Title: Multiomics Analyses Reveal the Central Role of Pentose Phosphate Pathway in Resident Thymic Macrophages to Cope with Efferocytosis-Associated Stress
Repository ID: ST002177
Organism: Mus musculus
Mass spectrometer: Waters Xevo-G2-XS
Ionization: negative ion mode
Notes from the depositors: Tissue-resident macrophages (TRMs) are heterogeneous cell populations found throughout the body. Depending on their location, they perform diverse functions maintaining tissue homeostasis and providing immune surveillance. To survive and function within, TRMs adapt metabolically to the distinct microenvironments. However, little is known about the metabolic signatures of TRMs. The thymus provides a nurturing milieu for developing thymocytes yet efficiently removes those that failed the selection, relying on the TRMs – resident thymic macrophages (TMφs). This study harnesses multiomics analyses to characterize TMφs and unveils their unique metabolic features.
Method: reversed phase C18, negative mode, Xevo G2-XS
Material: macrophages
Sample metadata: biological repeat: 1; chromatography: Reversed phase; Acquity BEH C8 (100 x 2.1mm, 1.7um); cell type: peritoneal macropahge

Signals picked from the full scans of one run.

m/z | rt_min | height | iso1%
192.911 | 0.24 | 1.6e3 | -
162.960 | 0.39 | 1.7e3 | -
191.020 | 0.67 | 2.9e4 | -
291.083 | 0.75 | 1.0e5 | -
134.895 | 0.75 | 7.1e4 | -
612.797 | 0.87 | 2.2e5 | -
824.724 | 0.87 | 1.6e5 | -
930.689 | 0.87 | 1.3e5 | -
546.825 | 0.87 | 1.3e5 | -
367.881 | 0.87 | 5.4e4 | -
400.867 | 0.88 | 4.8e5 | -
334.896 | 0.88 | 2.7e5 | -
162.960 | 0.88 | 2.3e5 | -
440.860 | 0.88 | 1.5e5 | -
228.932 | 0.88 | 1.5e5 | -
268.924 | 0.88 | 1.5e5 | -
506.832 | 0.88 | 8.7e4 | -
480.853 | 0.88 | 5.0e4 | -
95.980 | 1.03 | 1.8e3 | -
254.919 | 1.05 | 1.8e3 | -
99.926 | 1.21 | 1.5e3 | -
232.935 | 1.32 | 2.4e3 | -
96.977 | 1.36 | 1.7e3 | -
172.961 | 1.38 | 6.9e3 | -
194.906 | 1.53 | 3.0e4 | -
250.947 | 1.53 | 2.4e3 | -
196.904 | 1.53 | 2.1e3 | -
232.935 | 1.63 | 2.6e3 | -
272.883 | 1.63 | 2.0e3 | -
99.926 | 1.88 | 1.8e3 | -
259.118 | 2.08 | 3.8e3 | -
277.128 | 2.13 | 3.8e3 | -
95.980 | 2.36 | 1.8e3 | -
154.959 | 2.38 | 6.4e3 | -
177.055 | 2.41 | 2.3e4 | -
151.040 | 2.41 | 2.4e3 | -
177.903 | 2.44 | 4.2e3 | -
196.904 | 2.46 | 2.3e3 | -
99.925 | 2.50 | 2.6e3 | -
180.840 | 2.63 | 2.3e3 | -
195.906 | 2.72 | 4.8e3 | -
194.906 | 2.74 | 3.8e4 | -
116.929 | 2.76 | 2.0e4 | -
176.843 | 2.86 | 3.9e3 | -
99.926 | 2.86 | 2.7e3 | -
180.840 | 2.86 | 2.7e3 | -
157.123 | 2.87 | 1.6e5 | -
149.995 | 2.87 | 2.5e3 | -
171.139 | 2.87 | 2.5e3 | -
95.980 | 2.87 | 2.2e3 | -
96.977 | 2.89 | 2.0e3 | -
146.966 | 2.98 | 2.7e3 | -
178.842 | 3.02 | 6.9e3 | -
309.171 | 3.09 | 2.2e4 | -
149.994 | 3.16 | 2.6e3 | -
146.966 | 3.19 | 5.5e3 | -
95.980 | 3.19 | 2.6e3 | -
96.977 | 3.19 | 2.6e3 | -
176.843 | 3.20 | 3.9e3 | -
180.840 | 3.20 | 2.9e3 | -
94.981 | 3.32 | 8.6e4 | -
269.212 | 3.42 | 5.5e3 | -
176.843 | 3.47 | 3.9e3 | -
178.842 | 3.49 | 6.9e3 | -
180.839 | 3.52 | 3.3e3 | -
213.186 | 3.54 | 4.8e4 | -
297.243 | 3.55 | 8.0e3 | -
227.201 | 3.70 | 1.1e6 | 12
256.236 | 3.80 | 7.1e3 | -
297.152 | 3.82 | 2.5e5 | 13
265.148 | 3.85 | 2.9e6 | -
253.217 | 3.87 | 3.8e5 | -
241.217 | 3.90 | 6.0e5 | -
279.232 | 3.97 | 1.3e5 | -
281.247 | 3.97 | 1.2e4 | -
311.168 | 3.99 | 8.3e5 | 14
146.966 | 4.02 | 1.4e4 | -
256.237 | 4.07 | 4.9e6 | 11
255.360 | 4.07 | 1.2e6 | -
325.184 | 4.14 | 9.4e5 | 15
135.971 | 4.14 | 1.1e4 | -
281.248 | 4.22 | 7.5e5 | 14
269.249 | 4.30 | 2.0e6 | 16
339.199 | 4.30 | 8.2e5 | 15
283.398 | 4.51 | 1.1e6 | -
284.268 | 4.53 | 4.9e6 | 13
295.264 | 4.65 | 6.6e4 | -
146.966 | 4.68 | 1.2e4 | -
436.283 | 4.71 | 1.5e5 | -
256.236 | 4.71 | 9.5e3 | -
297.279 | 4.82 | 2.3e5 | 16
221.154 | 4.82 | 5.7e4 | -
377.272 | 5.01 | 5.2e4 | -
313.256 | 5.01 | 2.0e4 | -
331.267 | 5.03 | 1.3e6 | 19
480.309 | 5.06 | 4.8e5 | -
311.295 | 5.11 | 3.5e5 | -
901.543 | 5.19 | 4.0e5 | -
325.183 | 5.19 | 5.9e4 | -
339.199 | 5.19 | 4.7e4 | -
